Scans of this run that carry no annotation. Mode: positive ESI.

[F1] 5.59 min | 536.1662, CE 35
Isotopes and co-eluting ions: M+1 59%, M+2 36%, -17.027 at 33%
strong (>30%): 299.0623 281.0515
medium (5-30%): 149.0449 503.1090 344.9770 415.0381 167.0554 359.0292 73.0466 91.0571

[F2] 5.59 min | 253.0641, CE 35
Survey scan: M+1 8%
strong (>30%): 253.0643
medium (5-30%): 98.9840 93.0365 75.0259 193.0834 62.9816 129.0724
weak (<5%): 69.0666 181.1048 61.0857

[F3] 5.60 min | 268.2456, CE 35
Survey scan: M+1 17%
strong (>30%): 136.0618 93.0366 77.0417
medium (5-30%): 91.0574 245.2302 75.0260 59.0311 73.0468 105.0732 61.0103

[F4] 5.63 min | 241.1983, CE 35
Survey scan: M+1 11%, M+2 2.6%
strong (>30%): 93.0366 75.0260 241.1988
medium (5-30%): 213.1674 115.0573

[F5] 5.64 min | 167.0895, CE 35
strong (>30%): 84.9596 121.0841
medium (5-30%): 102.9703 104.0576 56.9647
weak (<5%): 79.0541 125.9863

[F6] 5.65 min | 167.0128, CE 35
strong (>30%): 84.9596 121.0841
medium (5-30%): 102.9702 104.0575 56.9647

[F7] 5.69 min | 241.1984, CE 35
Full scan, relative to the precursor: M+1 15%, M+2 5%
strong (>30%): 93.0365 75.0260 241.1988
medium (5-30%): 213.1673 115.0572 58.0651

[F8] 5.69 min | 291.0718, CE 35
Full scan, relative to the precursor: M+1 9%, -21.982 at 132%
strong (>30%): 291.0724
medium (5-30%): 275.0174 75.9138 112.9513 233.9529 221.9531

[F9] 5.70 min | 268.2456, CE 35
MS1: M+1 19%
strong (>30%): 136.0620
medium (5-30%): 77.0417 93.0366 75.0261 91.0574 245.2304 73.0467 59.0311 61.0104 79.0210

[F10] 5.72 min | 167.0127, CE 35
strong (>30%): 84.9596 121.0841
medium (5-30%): 102.9702 56.9647 104.0575
weak (<5%): 125.9861

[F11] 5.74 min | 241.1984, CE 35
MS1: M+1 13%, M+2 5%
strong (>30%): 93.0365 75.0260 241.1985
medium (5-30%): 115.0571 213.1668
weak (<5%): 119.0523

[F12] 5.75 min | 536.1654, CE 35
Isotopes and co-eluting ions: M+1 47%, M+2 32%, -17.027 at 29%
strong (>30%): 299.0623 281.0514
medium (5-30%): 149.0449 503.1089 344.9767 415.0375 167.0553 359.0293 73.0466 519.1400

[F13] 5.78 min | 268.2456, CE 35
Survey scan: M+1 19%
strong (>30%): 136.0617
medium (5-30%): 77.0416 91.0573 75.0260 93.0365 245.2301 59.0311 73.0467 105.0731 61.0104

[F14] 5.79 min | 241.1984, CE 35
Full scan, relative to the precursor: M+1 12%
strong (>30%): 93.0366 75.0260 241.1988
medium (5-30%): 115.0574 213.1673

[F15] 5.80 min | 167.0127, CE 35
strong (>30%): 84.9597 121.0843
medium (5-30%): 102.9703 104.0576 56.9648 107.0856
weak (<5%): 79.0542 93.0699

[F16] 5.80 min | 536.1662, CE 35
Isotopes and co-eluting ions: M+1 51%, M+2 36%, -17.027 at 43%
strong (>30%): 299.0621 281.0514
medium (5-30%): 149.0448 503.1087 167.0552 344.9769 415.0371 73.0466 225.0429 359.0283

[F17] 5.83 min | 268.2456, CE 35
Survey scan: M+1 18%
strong (>30%): 136.0617
medium (5-30%): 75.0260 91.0573 93.0365 245.2299 77.0416 73.0467 59.0310 105.0731 61.0103

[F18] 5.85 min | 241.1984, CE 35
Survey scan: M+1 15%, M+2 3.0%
strong (>30%): 93.0366 75.0261 241.1990
medium (5-30%): 213.1674 115.0574
weak (<5%): 116.0526

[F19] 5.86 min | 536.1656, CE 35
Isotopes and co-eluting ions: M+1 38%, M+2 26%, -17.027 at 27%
strong (>30%): 299.0623 281.0515 503.1087
medium (5-30%): 149.0449 344.9771 167.0553 415.0377 73.0467 519.1387 359.0290

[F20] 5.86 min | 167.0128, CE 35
strong (>30%): 84.9597 121.0842
medium (5-30%): 102.9703 56.9647 104.0576
weak (<5%): 107.0855

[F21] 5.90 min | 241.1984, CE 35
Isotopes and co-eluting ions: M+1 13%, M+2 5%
strong (>30%): 93.0367 75.0261 241.1991
medium (5-30%): 115.0576 213.1675

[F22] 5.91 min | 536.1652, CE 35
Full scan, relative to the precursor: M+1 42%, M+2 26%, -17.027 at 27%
strong (>30%): 299.0622 281.0514
medium (5-30%): 503.1084 149.0448 344.9771 167.0553 415.0374 91.0571 359.0291 73.0466

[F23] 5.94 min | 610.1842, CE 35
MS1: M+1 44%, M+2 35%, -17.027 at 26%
strong (>30%): 355.0705 285.0103
medium (5-30%): 299.0625 610.1862 149.0452 239.0952 91.0573 281.0503 221.0851 599.5683

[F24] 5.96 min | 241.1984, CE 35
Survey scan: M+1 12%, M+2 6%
strong (>30%): 93.0366 75.0261 241.1989
medium (5-30%): 213.1675 115.0574

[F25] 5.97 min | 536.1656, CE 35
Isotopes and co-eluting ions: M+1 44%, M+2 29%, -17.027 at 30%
strong (>30%): 299.0622 281.0514 149.0448
medium (5-30%): 503.1080 415.0373 167.0554 344.9769 73.0466 519.1401 91.0572

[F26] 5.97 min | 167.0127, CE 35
strong (>30%): 84.9595 121.0840
medium (5-30%): 102.9702 104.0575 56.9647 107.0854
weak (<5%): 79.0541 109.0646 125.9861

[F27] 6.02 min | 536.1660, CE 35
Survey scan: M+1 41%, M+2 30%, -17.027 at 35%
strong (>30%): 299.0622 281.0515 149.0449
medium (5-30%): 344.9769 503.1090 167.0553 415.0373 73.0466 283.0308 91.0572

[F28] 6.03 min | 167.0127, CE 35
strong (>30%): 84.9596 121.0841
medium (5-30%): 102.9702 56.9647 104.0575
weak (<5%): 79.0541 107.0855

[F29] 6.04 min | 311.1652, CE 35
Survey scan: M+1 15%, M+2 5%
strong (>30%): 311.1655
weak (<5%): 170.1044 131.8604 200.8719 65.0553 119.9874 85.9156 160.9569 113.0814 154.8891

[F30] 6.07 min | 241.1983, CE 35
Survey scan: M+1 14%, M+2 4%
strong (>30%): 93.0365 75.0260 241.1987
medium (5-30%): 213.1674 115.0573
weak (<5%): 129.0730

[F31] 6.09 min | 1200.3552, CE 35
strong (>30%): 1165.8312 1165.5776 244.0938 1196.3534 1198.8529 178.2867 1165.3291 357.1422 1109.5452

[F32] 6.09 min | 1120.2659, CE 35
strong (>30%): 1120.2711 244.0936
medium (5-30%): 1109.5426 1115.8138 1084.5190 1117.5990 357.1411 319.1985 470.2263 1085.5216

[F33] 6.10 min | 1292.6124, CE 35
strong (>30%): 1206.9813 1207.3827 1206.7830 178.2854 1207.1812 1166.0760 244.0930 1207.5820 1290.9945 1247.3593

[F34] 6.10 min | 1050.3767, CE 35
strong (>30%): 178.2867 244.0934 1022.4975 1047.7526 357.1414 955.4769 1047.4908 470.2253 1046.0670 319.1979

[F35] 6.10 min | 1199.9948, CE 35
strong (>30%): 1199.9873 1165.5745 244.0936 1196.9027 1185.5632 1109.3436 1165.3252 1196.5751 1197.0765 1109.7440

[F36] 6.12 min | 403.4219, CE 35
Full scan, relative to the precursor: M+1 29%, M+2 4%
strong (>30%): 202.2168 142.1591

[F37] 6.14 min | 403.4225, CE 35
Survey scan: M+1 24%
strong (>30%): 202.2168 203.2202 142.1591
medium (5-30%): 143.1625

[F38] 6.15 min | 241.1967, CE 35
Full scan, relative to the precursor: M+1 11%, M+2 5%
strong (>30%): 93.0365 75.0260 241.1986
medium (5-30%): 213.1673 115.0573
weak (<5%): 116.0527

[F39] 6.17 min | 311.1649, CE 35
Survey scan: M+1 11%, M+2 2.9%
strong (>30%): 311.1654
weak (<5%): 293.1553 247.0689 137.0652 60.9488 148.9402 166.1396 126.8342 202.9003

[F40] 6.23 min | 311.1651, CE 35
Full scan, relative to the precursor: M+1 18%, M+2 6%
strong (>30%): 311.1654
weak (<5%): 123.0416 195.0987 293.1552 237.1104 240.1297 271.3346 221.8106 80.0766

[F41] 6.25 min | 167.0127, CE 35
strong (>30%): 84.9596 121.0841
medium (5-30%): 102.9702 56.9647 104.0575

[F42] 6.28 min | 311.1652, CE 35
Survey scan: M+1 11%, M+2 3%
strong (>30%): 311.1654
weak (<5%): 293.1537 87.9882 250.1920 98.8960 105.1448 267.9101

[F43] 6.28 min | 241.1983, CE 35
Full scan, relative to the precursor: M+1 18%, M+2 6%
strong (>30%): 93.0366 75.0261 241.1989
medium (5-30%): 115.0574 213.1672
weak (<5%): 59.0312

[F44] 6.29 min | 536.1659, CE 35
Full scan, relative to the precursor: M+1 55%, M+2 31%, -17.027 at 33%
strong (>30%): 299.0623 281.0516 149.0448
medium (5-30%): 503.1087 415.0376 167.0553 344.9768 519.1401 73.0466 359.0294

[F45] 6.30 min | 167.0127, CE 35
strong (>30%): 84.9596 121.0841
medium (5-30%): 102.9702 104.0575 56.9647

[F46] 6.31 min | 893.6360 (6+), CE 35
strong (>30%): 893.6364
medium (5-30%): 225.0984 890.4675 890.8014 934.4067 178.2845 1450.8940 606.7882
weak (<5%): 217.1336 885.5280

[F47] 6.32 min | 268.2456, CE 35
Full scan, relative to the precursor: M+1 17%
strong (>30%): 136.0619
medium (5-30%): 93.0366 75.0261 59.0311 245.2303 77.0416 91.0573 73.0468 105.0730 227.2199

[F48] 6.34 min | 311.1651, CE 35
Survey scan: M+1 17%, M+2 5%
strong (>30%): 311.1655
weak (<5%): 293.1556 247.0683 126.9720 262.7803

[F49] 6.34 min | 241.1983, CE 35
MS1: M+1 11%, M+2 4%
strong (>30%): 93.0365 75.0259 241.1986
medium (5-30%): 115.0572 213.1673
weak (<5%): 95.0854

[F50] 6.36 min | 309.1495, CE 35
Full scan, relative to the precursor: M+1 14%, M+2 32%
strong (>30%): 309.1497
weak (<5%): 192.8198 154.0944 285.2867

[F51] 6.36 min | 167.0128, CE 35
strong (>30%): 84.9597 121.0842
medium (5-30%): 102.9703 56.9647 104.0576
weak (<5%): 125.9864

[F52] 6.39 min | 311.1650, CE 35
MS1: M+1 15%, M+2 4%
strong (>30%): 311.1654
medium (5-30%): 195.0992
weak (<5%): 123.0414 237.1104 293.1544 137.0645 204.1190 260.8094 194.9660

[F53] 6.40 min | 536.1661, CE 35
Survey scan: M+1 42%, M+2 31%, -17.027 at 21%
strong (>30%): 299.0622 281.0515
medium (5-30%): 149.0449 503.1084 344.9770 415.0374 167.0553 73.0466 519.1411 359.0286

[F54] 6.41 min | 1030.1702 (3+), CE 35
strong (>30%): 1147.5846 159.0919 475.2897 344.1650 1333.6631 542.2302 1024.8344 245.0963 707.3109 667.3369

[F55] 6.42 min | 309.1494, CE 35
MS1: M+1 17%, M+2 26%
strong (>30%): 309.1497
weak (<5%): 102.9206 58.9195 202.2221 150.9320

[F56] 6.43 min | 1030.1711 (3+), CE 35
strong (>30%): 159.0919 344.1650 1148.5878 542.2312 934.0418 1071.3477 1025.4989 1334.6654 475.2887 1025.8365

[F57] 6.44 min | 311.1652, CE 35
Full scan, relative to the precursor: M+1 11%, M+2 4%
strong (>30%): 311.1654
weak (<5%): 293.1551 251.1251 92.9437 77.8729 285.8871 132.9528 280.0707

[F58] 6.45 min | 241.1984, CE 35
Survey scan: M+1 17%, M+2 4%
strong (>30%): 93.0365 75.0260 241.1987
medium (5-30%): 115.0573 213.1671
weak (<5%): 116.0526

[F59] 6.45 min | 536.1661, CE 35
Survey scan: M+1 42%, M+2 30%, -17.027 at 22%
strong (>30%): 299.0621 281.0513
medium (5-30%): 503.1082 149.0449 415.0377 167.0553 344.9770 359.0287 519.1412 73.0467

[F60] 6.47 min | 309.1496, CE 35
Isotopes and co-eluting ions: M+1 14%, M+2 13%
strong (>30%): 309.1497
weak (<5%): 80.9478 268.2462 197.0693 227.8474 73.0710 99.1031 61.0222

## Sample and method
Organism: Homo sapiens
Mass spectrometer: Thermo Orbitrap Fusion Lumos Tribrid
Material: pre-infusion CD19 CAR-T cells
Method: reversed-phase positive mode
Clinical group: leukemia
Run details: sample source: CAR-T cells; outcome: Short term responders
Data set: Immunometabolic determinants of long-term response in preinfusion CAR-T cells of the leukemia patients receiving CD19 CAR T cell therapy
